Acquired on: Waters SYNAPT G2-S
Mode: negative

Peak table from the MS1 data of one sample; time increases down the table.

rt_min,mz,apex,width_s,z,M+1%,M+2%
7.17,537.343,1.7e3,7,-,-,-
7.17,279.122,1.6e3,6,-,-,-
7.17,478.252,1.4e3,19,-,-,-
7.17,393.264,1.2e3,7,-,-,-
7.17,395.151,1.2e3,15,-,-,-
7.17,526.288,1.0e3,14,-,-,-
7.19,324.088,4.2e3,6,-,-,-
7.19,525.252,4.0e3,6,-,-,-
7.19,955.487,4.0e3,5,-,-,-
7.19,437.219,3.2e3,4,-,-,-
7.19,343.213,3.0e3,12,-,-,-
7.19,471.310,1.8e3,11,-,-,-
7.19,390.195,1.5e3,5,-,-,-
7.19,851.384,1.4e3,4,-,-,-
7.19,271.154,1.3e3,7,-,-,-
7.19,404.213,1.1e3,9,-,-,-
7.19,315.088,9.4e2,9,-,-,-
7.20,483.274,7.5e3,4,-,-,-
7.20,515.300,7.1e3,9,1,29,-
7.20,473.255,5.0e3,6,-,-,-
7.20,549.290,4.2e3,4,1,34,-
7.20,785.353,3.2e3,4,-,-,-
7.20,540.299,2.9e3,5,-,-,-
7.20,537.250,1.7e3,11,-,-,-
7.20,431.169,1.1e3,26,-,-,-
7.22,649.344,5.2e3,8,1,37,-
7.22,587.320,4.4e3,5,1,31,-
7.22,567.260,4.0e3,5,-,-,-
7.22,599.285,2.6e3,6,1,33,-
7.22,467.252,2.6e3,4,-,-,-
7.22,379.214,2.4e3,8,1,34,-
7.22,251.129,2.3e3,5,-,-,-
7.22,537.253,1.5e3,11,-,-,-
7.22,671.308,1.1e3,9,-,-,-
7.22,456.206,9.8e2,10,-,-,-
7.24,881.395,4.5e3,5,1,51,-
7.24,619.305,2.7e3,5,-,-,-
7.24,465.321,2.2e3,6,-,-,-
7.24,347.150,2.1e3,5,-,-,-
7.24,687.329,2.0e3,10,-,-,-
7.24,499.238,1.5e3,7,-,-,-
7.24,556.221,1.4e3,7,-,-,-
7.24,499.269,1.0e3,14,-,-,-
7.26,229.087,9.3e3,4,-,-,-
7.26,227.129,8.8e3,3,-,-,-
7.26,405.264,6.7e3,4,-,-,-
7.26,349.201,5.8e3,4,1,19,-
7.26,569.273,4.0e3,5,1,37,-
7.26,457.226,3.9e3,4,-,-,-
7.26,301.035,3.8e3,4,-,-,-
7.26,439.284,3.8e3,4,-,-,-
7.26,255.066,1.8e3,9,-,-,-
7.26,470.256,1.6e3,4,-,-,-
7.26,542.287,1.1e3,11,-,-,-
7.26,307.122,9.8e2,4,-,-,-
7.27,517.283,6.0e3,5,1,36,-
7.27,569.309,5.1e3,4,-,-,-
7.27,297.040,5.0e3,5,-,-,-
7.27,555.294,4.9e3,5,-,-,-
7.27,457.331,4.5e3,3,-,-,-
7.27,401.254,2.4e3,9,1,29,-
7.27,428.211,2.4e3,7,-,-,-
7.27,581.202,1.9e3,9,-,-,-
7.27,701.317,1.5e3,14,1,36,-
7.27,1073.437,1.4e3,6,-,-,-
7.27,482.186,1.1e3,7,-,-,-
7.27,491.228,9.7e2,28,-,-,-
7.29,299.019,8.4e3,4,-,-,-
7.29,363.181,7.8e3,42,1,26,-
7.29,496.237,7.3e3,4,1,46,-
7.29,505.352,5.6e3,4,-,-,-
7.29,271.024,5.2e3,4,-,-,-
7.29,421.225,4.5e3,12,1,32,-
7.29,433.220,3.6e3,5,-,-,-
7.29,379.248,2.8e3,4,-,-,-
7.29,667.404,2.8e3,3,-,-,-
7.29,440.210,2.6e3,13,1,46,-
7.29,621.399,2.5e3,3,-,-,-
7.29,809.300,2.3e3,4,1,52,-
7.29,461.182,1.1e3,9,-,-,-
7.29,462.251,1.1e3,5,-,-,-
7.29,465.211,9.6e2,14,-,-,-
7.31,819.233,8.1e3,5,1,35,-
7.31,566.276,7.3e3,5,-,-,-
7.31,417.194,6.5e3,7,1,24,-
7.31,609.223,5.1e3,5,1,39,-
7.31,869.335,3.7e3,5,-,-,-
7.31,613.218,3.6e3,5,-,-,-
7.31,393.228,2.7e3,24,1,39,-
7.31,301.070,2.5e3,3,-,-,-
7.31,557.279,2.3e3,5,-,-,-
7.32,215.129,8.4e3,5,-,-,-
7.32,495.129,7.8e3,6,-,-,-
7.32,285.077,5.8e3,7,1,20,-
7.32,538.319,3.4e3,9,-,-,-
7.32,635.377,2.7e3,7,-,-,-
7.32,297.117,1.2e3,30,-,-,-
7.32,490.234,1.1e3,16,-,-,-
7.35,899.346,7.6e3,5,1,55,-
7.35,345.227,5.6e3,5,-,-,-
